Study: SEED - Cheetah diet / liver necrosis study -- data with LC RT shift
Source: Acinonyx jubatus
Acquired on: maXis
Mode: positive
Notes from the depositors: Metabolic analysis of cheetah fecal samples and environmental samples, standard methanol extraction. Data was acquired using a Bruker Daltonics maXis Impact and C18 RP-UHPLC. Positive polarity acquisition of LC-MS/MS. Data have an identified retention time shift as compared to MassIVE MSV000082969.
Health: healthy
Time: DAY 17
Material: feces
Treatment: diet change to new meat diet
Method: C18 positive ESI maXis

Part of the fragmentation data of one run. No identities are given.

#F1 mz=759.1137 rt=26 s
622.0287 (999), 121.0649 (389), 623.0309 (178), 138.0908 (154), 540.0061 (36)

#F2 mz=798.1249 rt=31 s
177.1024 (999), 160.0753 (971), 161.0789 (162), 178.1056 (111), 159.0908 (83), 622.0308 (76)

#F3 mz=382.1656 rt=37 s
202.0390 (999), 184.0280 (892), 220.0494 (327), 283.0967 (140), 156.0336 (118), 185.0316 (92), 84.9604 (86), 203.0422 (84), 174.0448 (84), 138.0240 (51), 301.1089 (49), 221.0532 (30)

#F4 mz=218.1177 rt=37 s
122.0585 (999), 130.0660 (350), 137.0604 (295), 146.0641 (289), 132.0447 (275), 158.0598 (275), 128.0536 (207), 157.0752 (200), 100.0756 (195), 138.0228 (173), 156.0332 (173), 174.0437 (137), 156.0094 (123), 175.0860 (114)

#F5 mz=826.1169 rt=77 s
622.0294 (999), 188.0713 (345), 205.0970 (181), 623.0322 (158), 189.0754 (52), 624.0291 (37)

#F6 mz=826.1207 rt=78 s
622.0276 (999), 188.0703 (317), 623.0333 (202), 205.0983 (101), 189.0749 (36), 624.0251 (36), 249.0607 (33)

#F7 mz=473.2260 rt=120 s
223.0707 (999), 195.0768 (817), 294.1443 (149), 224.0743 (118), 116.0692 (109), 196.0798 (102), 322.1384 (96), 86.0958 (71), 213.0887 (53), 240.1314 (52), 232.1447 (48), 161.0704 (46), 241.0811 (46)

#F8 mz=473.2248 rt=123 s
223.0719 (999), 195.0771 (532), 224.0716 (145), 116.0698 (137), 322.1365 (58), 155.0801 (46), 196.0798 (38)

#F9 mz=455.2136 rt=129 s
223.0716 (999), 195.0767 (660), 224.0743 (127), 116.0702 (124), 294.1440 (76), 196.0797 (60), 322.1390 (44), 166.0504 (38)

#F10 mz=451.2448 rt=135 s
223.0707 (999), 195.0767 (905), 116.0715 (182), 294.1430 (122), 322.1366 (102), 398.1695 (72), 433.2220 (53), 161.0723 (43), 301.1146 (43), 224.0735 (39)

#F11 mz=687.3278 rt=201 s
293.0954 (999), 267.1161 (302), 392.1645 (260), 206.1172 (255), 159.0598 (199), 294.0988 (181), 234.1146 (172), 231.1702 (143), 189.0720 (130), 288.1371 (114), 523.2658 (106), 104.0529 (94), 261.1241 (79), 295.0957 (79)

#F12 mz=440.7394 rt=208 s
120.0808 (999), 173.1279 (184), 175.1190 (181), 217.0991 (150), 300.1307 (94), 262.1143 (87), 170.0955 (85), 217.1373 (84), 158.0910 (80), 187.1457 (80), 218.0956 (70), 175.0872 (66), 375.2257 (63), 313.1092 (62)

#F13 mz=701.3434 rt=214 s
293.0955 (999), 220.1319 (393), 267.1150 (365), 406.1851 (276), 245.1862 (227), 104.0529 (219), 294.0975 (213), 86.0975 (177), 275.1410 (135), 159.0579 (132), 276.0669 (131), 201.0661 (117), 248.1270 (113), 129.1039 (104)

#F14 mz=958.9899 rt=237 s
430.2303 (999), 431.2343 (287), 313.1555 (205), 295.1390 (172), 246.1478 (171), 216.0988 (121), 228.1361 (110), 413.2066 (107), 333.1760 (104), 375.2015 (98), 432.2357 (83), 543.3140 (82), 412.2185 (72), 343.1641 (61)

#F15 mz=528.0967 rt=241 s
277.0472 (999), 278.0509 (101), 230.0845 (51), 248.0979 (48)

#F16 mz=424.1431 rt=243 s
230.0860 (999), 248.0959 (793), 266.1054 (481), 144.0323 (341), 126.0215 (295), 219.0683 (187), 292.0847 (176), 274.0733 (158), 189.0277 (150), 171.0198 (150), 162.0429 (148), 231.0893 (148), 179.0228 (142), 180.0545 (133)

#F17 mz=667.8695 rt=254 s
229.1544 (999), 230.1603 (125), 169.1351 (110), 183.1481 (82), 211.1450 (77), 407.2650 (73), 584.2548 (65), 70.0656 (58), 370.1461 (47), 203.1277 (44), 169.0975 (41), 425.2657 (36), 635.2733 (36), 197.1282 (35)

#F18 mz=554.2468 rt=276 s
554.2457 (999), 536.2346 (236), 551.3988 (158), 515.3879 (108), 319.2393 (86), 148.0054 (78), 463.2372 (73), 537.2388 (67), 538.2609 (62), 247.1686 (58), 313.1862 (56), 484.2525 (54), 372.1665 (53)

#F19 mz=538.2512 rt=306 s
538.2516 (999), 520.2385 (178), 502.2292 (142), 521.2413 (59), 503.2290 (39), 522.2357 (24), 504.2291 (14), 535.3575 (11), 502.3004 (9), 460.1849 (9), 505.2216 (8), 465.2600 (8)

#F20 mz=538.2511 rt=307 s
538.2545 (999), 520.2429 (273), 502.2161 (79), 535.3530 (78), 503.2386 (62), 489.2890 (55), 145.1023 (53), 502.2933 (53), 503.2053 (51), 280.2260 (50)

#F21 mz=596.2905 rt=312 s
596.2929 (999), 594.2761 (151), 578.2803 (73), 579.2840 (31), 576.2729 (19), 580.2822 (15), 560.2659 (10), 542.2607 (7), 546.2763 (6), 148.0043 (6), 210.0415 (6), 577.2652 (6)

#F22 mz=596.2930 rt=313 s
596.2935 (999), 578.2799 (73), 594.2721 (47), 579.2950 (31), 337.2529 (21), 541.3344 (19), 159.0877 (16), 188.0707 (15), 542.2485 (12), 580.2925 (11), 594.3579 (11), 560.2756 (10), 507.2540 (9), 593.3333 (8)

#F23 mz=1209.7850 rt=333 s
819.5085 (999), 820.5123 (531), 821.5161 (157), 435.2470 (43), 822.5185 (38)

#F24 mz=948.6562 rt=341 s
502.3321 (999), 520.3428 (417), 503.3355 (352), 337.2540 (232), 556.3629 (225), 538.3528 (215), 166.0869 (185), 521.3433 (163), 557.3673 (74), 504.3386 (74), 338.2560 (71), 539.3564 (71), 522.3448 (38), 319.2433 (37)

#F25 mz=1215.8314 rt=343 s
821.5240 (999), 823.5396 (874), 822.5292 (528), 824.5431 (373), 819.5089 (210), 820.5113 (203), 825.5359 (133), 435.2484 (70), 827.5411 (51), 826.5353 (34)

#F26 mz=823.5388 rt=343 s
821.5219 (999), 823.5396 (525), 435.2475 (414), 429.2418 (368), 430.2498 (280), 805.5225 (266), 465.2541 (230), 806.5261 (152), 820.5121 (150), 624.3732 (136), 449.2592 (130), 431.2512 (130), 467.2634 (123), 436.2525 (119)

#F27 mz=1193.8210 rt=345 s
413.2670 (999), 414.2704 (259), 803.5435 (153), 804.5471 (84), 605.3968 (64), 605.8978 (51), 415.2735 (45), 431.2774 (31)

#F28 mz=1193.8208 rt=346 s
413.2669 (999), 414.2703 (255), 803.5430 (133), 804.5469 (73), 605.3967 (55), 605.8983 (44), 415.2731 (42)

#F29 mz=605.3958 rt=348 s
409.2498 (999), 400.2448 (523), 426.2523 (492), 409.7530 (444), 408.2412 (434), 418.2529 (330), 445.2279 (323), 426.7524 (316), 400.7466 (280), 410.2538 (274), 355.2629 (273), 427.2169 (259), 401.2500 (248), 408.7432 (228)

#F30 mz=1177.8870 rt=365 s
357.2798 (999), 358.2828 (400), 375.2899 (270), 785.5930 (208), 786.5963 (114), 339.2689 (95), 376.2932 (72), 359.2858 (51), 767.5829 (43), 393.3004 (31), 787.6005 (30)

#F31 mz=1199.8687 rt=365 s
415.2828 (999), 416.2864 (258), 413.2668 (173), 807.5746 (169), 433.2933 (129), 808.5779 (89), 414.2707 (46), 417.2893 (40), 434.2965 (32)

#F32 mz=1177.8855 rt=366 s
357.2796 (999), 358.2828 (315), 375.2898 (200), 785.5927 (141), 339.2690 (76), 786.5959 (75), 376.2932 (53), 359.2859 (39), 373.2746 (31)

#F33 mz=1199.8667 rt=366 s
415.2823 (999), 413.2670 (664), 416.2862 (249), 414.2703 (189), 807.5743 (164), 433.2935 (128), 808.5776 (86), 417.2890 (40), 434.2968 (32)

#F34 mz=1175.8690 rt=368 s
357.2794 (999), 358.2830 (238), 375.2892 (141), 373.2738 (140), 355.2639 (120), 339.2675 (77), 785.5903 (56), 783.5768 (54), 374.2787 (43), 356.2685 (37), 784.5799 (34), 359.2855 (33), 786.5941 (31)

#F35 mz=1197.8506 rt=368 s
413.2662 (999), 415.2818 (467), 414.2704 (216), 416.2873 (118), 807.5726 (94), 433.2938 (80)

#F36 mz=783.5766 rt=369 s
357.2785 (999), 358.2826 (235), 355.2645 (138), 339.2669 (84), 373.2742 (76), 337.2524 (75), 195.1395 (39), 356.2618 (35), 321.2595 (34), 215.1783 (30)

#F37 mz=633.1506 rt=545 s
633.1500 (999), 357.0670 (114), 301.0613 (51), 361.0259 (51), 149.0449 (48), 223.0619 (46), 242.8472 (46), 631.4628 (45), 225.0645 (42), 282.0568 (41), 266.9960 (39)

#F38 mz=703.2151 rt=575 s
355.0726 (999), 223.0606 (492), 299.0623 (371), 225.0434 (323), 281.0519 (282), 285.0109 (279), 356.0694 (258), 184.8892 (240), 237.1072 (221), 357.0728 (219), 341.0224 (213), 701.3881 (206), 701.3329 (202), 360.0313 (200)

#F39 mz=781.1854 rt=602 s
781.1870 (999), 357.0686 (91), 359.0280 (66), 356.0727 (55), 355.0708 (54), 373.0995 (54), 299.0580 (42), 137.0588 (34), 430.1018 (33), 446.1212 (32), 226.0422 (31), 360.0209 (30), 361.0391 (28), 372.1006 (27)

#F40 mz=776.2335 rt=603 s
355.0709 (999), 359.0315 (437), 299.0608 (281), 223.0626 (243), 371.0994 (233), 356.0721 (225), 429.0887 (213), 225.0450 (174), 285.0081 (155), 430.0901 (150), 357.0625 (148), 361.0289 (148), 445.1225 (145), 137.0556 (129)

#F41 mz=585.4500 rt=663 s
585.4480 (999), 582.3706 (125), 209.0777 (63), 179.0687 (44), 582.2842 (38), 181.0864 (37), 193.0835 (34), 311.1529 (31), 123.0414 (31), 197.0802 (31), 295.1509 (30), 529.3898 (29), 177.0961 (28), 163.0765 (28)

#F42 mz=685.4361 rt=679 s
685.4362 (999)

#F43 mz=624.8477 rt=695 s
622.0299 (999), 623.0328 (222), 226.9511 (89), 540.0106 (87), 477.9917 (55), 216.9207 (54), 558.0193 (34), 541.0125 (33), 90.9761 (31)

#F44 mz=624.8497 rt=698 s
622.0290 (999), 623.0366 (153), 540.0103 (113), 216.9234 (69), 226.9518 (64), 158.9654 (62), 477.9904 (46), 90.9767 (41), 558.0159 (37), 123.0408 (35), 393.9714 (34), 237.1101 (32), 132.9874 (31)

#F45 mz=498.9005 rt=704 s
158.9643 (999), 90.9771 (455), 226.9514 (448), 179.0681 (140), 195.1010 (120), 197.0811 (118), 223.0965 (109), 162.9967 (108), 294.9375 (82), 163.0743 (80), 496.2401 (74), 123.0379 (73), 265.1058 (72), 137.0563 (70)

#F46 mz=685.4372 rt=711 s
685.4390 (999), 226.9500 (83), 158.9612 (74), 216.9204 (46), 205.0450 (40), 237.1129 (39), 218.9212 (34), 683.3569 (34), 223.0921 (33), 683.3981 (31), 123.0432 (30), 267.1182 (30), 184.8869 (29), 683.5918 (27)

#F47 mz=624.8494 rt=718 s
622.0295 (999), 623.0305 (157), 540.0088 (91), 226.9527 (80), 158.9636 (80), 216.9242 (44), 558.0170 (42), 477.9896 (40), 393.9720 (37), 455.9940 (31)

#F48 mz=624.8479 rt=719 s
622.0295 (999), 623.0320 (175), 226.9520 (120), 540.0075 (98), 158.9643 (82), 90.9770 (67), 216.9222 (56), 558.0187 (45), 621.4268 (41), 393.9635 (35), 218.9169 (35), 475.9929 (33)
